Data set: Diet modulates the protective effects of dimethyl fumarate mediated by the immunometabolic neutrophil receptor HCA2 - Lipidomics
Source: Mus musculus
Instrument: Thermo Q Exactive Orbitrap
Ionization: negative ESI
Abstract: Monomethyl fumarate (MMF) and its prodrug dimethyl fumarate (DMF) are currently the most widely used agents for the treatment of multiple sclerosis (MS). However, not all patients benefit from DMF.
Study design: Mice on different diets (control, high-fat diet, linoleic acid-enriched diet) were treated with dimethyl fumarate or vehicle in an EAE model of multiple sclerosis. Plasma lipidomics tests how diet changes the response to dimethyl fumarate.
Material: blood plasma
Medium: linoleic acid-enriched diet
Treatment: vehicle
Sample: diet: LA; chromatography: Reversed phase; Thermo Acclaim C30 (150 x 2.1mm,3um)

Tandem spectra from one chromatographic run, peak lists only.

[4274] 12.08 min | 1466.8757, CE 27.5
(103.0020, 28) (241.7761, 33) (306.0840, 91) (532.6724, 34) (879.9087, 40) (1155.4653, 38) (1466.8833, 100)

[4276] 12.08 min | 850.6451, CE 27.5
(59.0137, 32) (71.0140, 40) (89.0254, 48) (91.9730, 100) (126.0619, 30) (387.6800, 30) (640.5291, 34) (696.0728, 35)

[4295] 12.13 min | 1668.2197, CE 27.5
(133.1744, 11) (138.7498, 10) (283.2651, 36) (305.2493, 100) (384.9921, 17) (796.5869, 22) (863.9417, 19)

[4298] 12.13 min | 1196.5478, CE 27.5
(91.9724, 42) (91.9788, 37) (112.9872, 100) (134.9450, 11) (180.9745, 16) (248.9614, 23) (340.7278, 12) (439.4113, 14) (485.9733, 12) (1014.9432, 15)

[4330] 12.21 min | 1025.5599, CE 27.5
(91.9762, 50) (241.0128, 31) (283.2641, 25) (307.2647, 33) (419.2592, 15) (436.3647, 15) (542.8510, 13) (581.3127, 13) (628.4429, 13) (889.5814, 100)

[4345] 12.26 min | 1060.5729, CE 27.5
(91.9736, 24) (111.8836, 6) (112.9869, 100) (189.1430, 7) (763.2649, 8) (855.6393, 9) (902.6721, 7)

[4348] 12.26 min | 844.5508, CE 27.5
(91.9745, 5) (168.0443, 4) (279.2332, 100) (281.2492, 5) (283.2680, 7) (293.2489, 21) (297.2799, 38) (307.2641, 3) (327.2331, 7) (784.5900, 7)

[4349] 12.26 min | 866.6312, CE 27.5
(91.9741, 30) (91.9794, 13) (95.0797, 7) (205.1511, 9) (303.2334, 100) (357.2796, 18) (616.4467, 9) (806.5970, 12)

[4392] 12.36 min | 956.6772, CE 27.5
(91.9723, 84) (91.9787, 59) (111.9307, 22) (155.0234, 22) (255.2335, 66) (303.2326, 100) (494.3129, 29) (675.3536, 33) (729.3879, 28)

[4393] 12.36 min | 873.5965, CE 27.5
(61.9883, 100) (91.9737, 52) (241.0123, 13) (283.2666, 15) (305.2492, 54) (405.2762, 27) (658.1879, 14) (873.5857, 25)

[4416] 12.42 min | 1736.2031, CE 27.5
(239.2673, 15) (240.3748, 14) (283.2658, 32) (305.2475, 100) (367.4196, 18) (748.7548, 21) (796.5869, 35) (932.7332, 20) (1257.9589, 22) (1620.6265, 30)

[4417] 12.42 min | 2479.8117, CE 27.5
(243.1338, 6) (283.2652, 34) (285.8183, 6) (305.2484, 100) (306.2516, 11) (384.9241, 7) (396.4330, 6) (481.5863, 6) (796.5861, 47) (797.5955, 11)

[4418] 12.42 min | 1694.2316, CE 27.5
(283.2641, 49) (305.2491, 100) (306.2525, 17) (331.2623, 53) (598.9034, 12) (625.0467, 12) (943.7421, 14) (962.7753, 15) (1157.8529, 15) (1211.5952, 13)

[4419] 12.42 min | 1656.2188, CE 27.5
(279.2331, 90) (283.2645, 33) (297.2788, 33) (299.6997, 17) (305.2481, 100) (317.9046, 14) (379.8083, 13) (784.5897, 31) (796.5920, 29) (833.2130, 18)

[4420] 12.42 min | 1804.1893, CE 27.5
(237.6728, 59) (305.2505, 74) (444.1187, 71) (875.3287, 86) (1057.5968, 94) (1058.4459, 84) (1637.1569, 100)

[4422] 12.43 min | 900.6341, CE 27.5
(89.0251, 100) (91.9721, 29) (91.9785, 27) (112.9871, 12) (283.2663, 9) (305.2493, 24) (479.6848, 8) (551.1013, 7) (799.3362, 8) (852.7072, 7)

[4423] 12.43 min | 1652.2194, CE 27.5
(174.4467, 29) (193.2972, 26) (220.0156, 29) (241.6268, 25) (283.2642, 51) (290.2689, 30) (303.2335, 90) (305.2485, 100) (667.1299, 41) (995.1454, 44)

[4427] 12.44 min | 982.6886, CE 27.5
(91.9717, 37) (91.9777, 57) (112.0491, 18) (207.2222, 21) (256.7863, 21) (281.2505, 28) (303.2320, 100) (337.1822, 18) (535.4574, 19) (641.9639, 20)

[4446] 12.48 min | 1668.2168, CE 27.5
(283.2642, 38) (284.2684, 7) (305.2488, 100) (306.2522, 22) (508.3416, 9) (509.3445, 3) (796.5875, 22) (797.5900, 18)

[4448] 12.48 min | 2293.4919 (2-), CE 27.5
(1173.8003, 12) (1480.8918, 100) (1481.8950, 43)

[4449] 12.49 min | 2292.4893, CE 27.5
(164.5509, 4) (278.8260, 5) (306.0834, 42) (515.2129, 5) (646.6102, 7) (675.1386, 7) (970.7106, 7) (1173.8064, 20) (1480.8943, 100) (1629.6012, 7)

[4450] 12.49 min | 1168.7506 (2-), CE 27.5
(283.2656, 34) (305.2473, 100) (306.0842, 42) (681.5351, 18) (770.8436, 20) (796.5860, 67) (1201.8478, 23) (1480.8923, 53) (1481.8875, 37) (1926.5266, 22)

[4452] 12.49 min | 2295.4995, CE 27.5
(218.0686, 9) (306.0829, 78) (307.0863, 21) (1173.7982, 11) (1174.8009, 15) (1175.8118, 10) (1480.8948, 49) (1481.8918, 100) (1482.8994, 74) (1483.8912, 11)

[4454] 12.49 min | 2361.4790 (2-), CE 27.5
(328.0674, 6) (604.9246, 6) (1051.8009, 6) (1173.7993, 12) (1480.8940, 100) (1481.8977, 49) (2060.9185, 7) (2395.8708, 8) (2726.0044, 10) (3631.0386, 8)

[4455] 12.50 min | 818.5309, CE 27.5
(91.9712, 12) (91.9775, 35) (281.2495, 20) (303.2334, 100) (340.9019, 9) (698.1863, 10)

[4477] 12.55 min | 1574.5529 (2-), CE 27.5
(283.2648, 45) (305.2490, 100) (306.0840, 38) (306.2523, 26) (508.3409, 12) (796.5890, 55) (797.5931, 34) (1480.8885, 66) (1481.8875, 85) (1482.9044, 35)

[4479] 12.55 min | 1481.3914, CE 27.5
(113.0259, 9) (154.0521, 7) (158.0470, 22) (218.0675, 7) (262.0933, 10) (306.0833, 100) (646.6140, 8) (970.7217, 10) (1173.8008, 18) (1174.8059, 8)

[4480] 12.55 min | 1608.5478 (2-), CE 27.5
(306.0835, 38) (492.0040, 15) (1213.1235, 17) (1480.8893, 100) (1481.8713, 100) (2123.0911, 19)

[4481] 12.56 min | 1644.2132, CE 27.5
(267.9650, 27) (281.2500, 35) (283.2638, 39) (305.2480, 100) (309.2798, 43) (506.9289, 32) (507.0119, 40) (573.1100, 27) (820.5319, 24) (1306.8160, 28)

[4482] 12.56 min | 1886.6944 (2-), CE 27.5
(306.0833, 16) (369.3672, 11) (420.7786, 11) (506.9521, 24) (507.0221, 16) (824.1356, 16) (1480.8966, 100) (1481.9026, 54) (3348.5608, 19)

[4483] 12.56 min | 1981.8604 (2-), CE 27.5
(283.2632, 25) (305.2485, 100) (306.0829, 29) (306.2520, 28) (796.5872, 45) (1480.8845, 96) (1481.8832, 80) (2302.1753, 26) (2668.5164, 24) (3485.1692, 25)

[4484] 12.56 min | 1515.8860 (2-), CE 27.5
(306.0836, 50) (541.8529, 21) (572.1998, 21) (614.9658, 25) (616.5282, 29) (904.8167, 23) (1480.9105, 93) (1481.8928, 100) (1482.8738, 30) (1949.0724, 35)

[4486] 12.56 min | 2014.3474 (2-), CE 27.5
(306.0838, 30) (324.7343, 20) (403.5789, 20) (486.3179, 27) (493.2383, 23) (506.9141, 48) (1480.8857, 100) (1481.9038, 99) (1482.8883, 31) (1621.9607, 41)

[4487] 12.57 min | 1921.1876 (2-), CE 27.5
(281.6244, 13) (298.9420, 10) (306.0829, 36) (442.1895, 11) (492.4836, 12) (546.6918, 13) (1480.8933, 100) (1481.8802, 55) (3063.9670, 17)

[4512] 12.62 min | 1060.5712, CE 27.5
(91.9763, 26) (112.9872, 100) (117.8969, 6) (127.9946, 7) (180.9727, 8) (260.2707, 6) (261.0936, 6) (277.7906, 6) (1007.2041, 7)

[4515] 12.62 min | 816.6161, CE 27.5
(91.9747, 48) (96.0366, 5) (177.0489, 6) (279.2329, 100) (281.2489, 15) (307.2638, 14) (494.3568, 14) (756.5829, 13) (758.7928, 7)

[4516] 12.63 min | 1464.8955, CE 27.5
(190.0743, 32) (252.0556, 31) (263.9199, 32) (290.0887, 100) (327.0934, 36) (425.2656, 31) (747.5920, 35) (965.5583, 36) (1173.7809, 56) (1230.7797, 36)

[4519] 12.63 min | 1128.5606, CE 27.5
(91.9769, 100) (112.9873, 62) (446.9940, 23) (465.0129, 23) (492.9805, 18) (597.3768, 20)

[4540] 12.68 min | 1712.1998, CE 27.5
(167.4654, 47) (183.0470, 56) (183.6553, 57) (276.4327, 76) (281.2495, 78) (472.7855, 83) (1236.1377, 100) (1292.1288, 93)

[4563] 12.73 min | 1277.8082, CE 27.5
(91.9758, 100) (306.0816, 52) (524.4080, 11) (544.1769, 12) (1012.0455, 13)

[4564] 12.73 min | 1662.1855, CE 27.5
(212.4574, 76) (280.9279, 75) (281.2474, 89) (313.2967, 75) (350.5667, 87) (391.1516, 76) (552.2718, 89) (793.0022, 92) (977.1882, 88) (1281.3051, 100)

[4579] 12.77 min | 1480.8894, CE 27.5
(306.0833, 100) (349.2533, 27) (493.3854, 33) (685.2292, 29) (721.1882, 28) (723.5020, 33) (772.7411, 30) (828.5841, 31) (858.0452, 30) (1480.8843, 75)

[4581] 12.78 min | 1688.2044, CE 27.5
(281.2492, 100) (282.2533, 20) (283.2646, 37) (285.2819, 11) (304.6896, 9) (411.8506, 10) (465.6237, 9) (772.5814, 31) (773.5824, 15) (1364.5392, 13)

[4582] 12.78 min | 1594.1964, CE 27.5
(168.0442, 7) (255.2337, 83) (281.2488, 100) (283.2643, 65) (508.3429, 16) (744.6135, 13) (746.5781, 34) (772.5904, 45) (877.4882, 10) (1307.8162, 12)

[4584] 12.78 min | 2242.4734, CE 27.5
(158.0465, 7) (306.0830, 49) (1147.7898, 19) (1306.6472, 8) (1454.8726, 100) (1455.8639, 36) (1471.9534, 8) (1606.9324, 8) (1932.9611, 9) (2079.6948, 8)

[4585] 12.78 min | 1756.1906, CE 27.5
(171.1114, 58) (264.2787, 64) (282.2243, 67) (335.7766, 74) (620.3519, 100) (738.1235, 82) (783.8783, 97) (1103.8818, 83) (1146.5055, 84) (1370.9236, 98)

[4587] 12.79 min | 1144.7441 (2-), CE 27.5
(307.6410, 91) (333.5950, 71) (340.3419, 77) (368.9008, 78) (572.4179, 88) (644.7497, 96) (870.7177, 100)

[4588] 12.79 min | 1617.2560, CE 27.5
(172.6679, 9) (184.2399, 7) (196.7505, 7) (218.7153, 7) (304.8676, 7) (305.2503, 9) (313.5354, 9) (640.9772, 10) (769.6207, 100) (780.2643, 10)

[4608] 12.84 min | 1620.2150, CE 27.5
(281.2489, 100) (283.2645, 34) (508.3417, 7) (772.5873, 39)

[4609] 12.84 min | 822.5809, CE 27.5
(91.9722, 3) (91.9781, 4) (168.0446, 4) (281.2488, 100) (283.2643, 30) (508.3389, 4) (772.5862, 8)

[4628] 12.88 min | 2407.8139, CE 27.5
(281.2488, 100) (282.2524, 7) (283.2645, 33) (508.3419, 6) (772.5876, 50) (773.5914, 10)

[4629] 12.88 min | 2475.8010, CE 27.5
(201.6139, 8) (281.2486, 100) (283.2646, 28) (772.5842, 68) (1119.5216, 13) (2097.1687, 14)

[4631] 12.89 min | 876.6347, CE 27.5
(89.0252, 100) (91.9773, 22) (226.9097, 4) (281.2491, 20) (283.2655, 8) (650.3927, 4) (650.6160, 3)

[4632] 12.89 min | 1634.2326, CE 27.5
(138.6783, 7) (148.0324, 7) (172.6617, 8) (279.3139, 11) (281.2488, 100) (282.2525, 21) (283.2646, 35) (350.4243, 12) (503.7228, 13) (591.7807, 15)

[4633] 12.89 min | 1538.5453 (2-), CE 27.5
(281.2497, 100) (282.2531, 20) (283.2662, 33) (306.0833, 31) (772.5897, 42) (773.5937, 40) (1454.8755, 52) (1455.8606, 79) (1456.8810, 22) (2157.8730, 20)

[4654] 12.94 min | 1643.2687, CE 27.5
(168.0440, 7) (281.2492, 11) (772.5841, 3) (795.6400, 100)

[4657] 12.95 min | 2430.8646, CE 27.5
(168.0441, 10) (281.2493, 21) (758.9300, 5) (772.5828, 7) (795.6402, 100) (796.6380, 15) (1194.6414, 6) (1828.6021, 7) (2018.5675, 5) (2349.6311, 6)

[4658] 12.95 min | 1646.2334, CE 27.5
(168.0436, 17) (281.2488, 100) (283.2643, 17) (305.2486, 12) (309.2798, 12) (772.5900, 17) (795.6382, 27) (796.6452, 70) (797.6454, 50) (798.6282, 19)

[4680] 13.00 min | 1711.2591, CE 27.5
(263.8653, 26) (384.4362, 29) (461.6074, 27) (488.1781, 27) (494.1785, 29) (502.4290, 27) (717.2178, 28) (795.6400, 100) (796.6371, 40) (1171.1183, 34)

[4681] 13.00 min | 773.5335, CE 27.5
(168.0441, 6) (224.0698, 4) (281.2488, 100) (282.2521, 69) (283.2644, 33) (284.2678, 24)
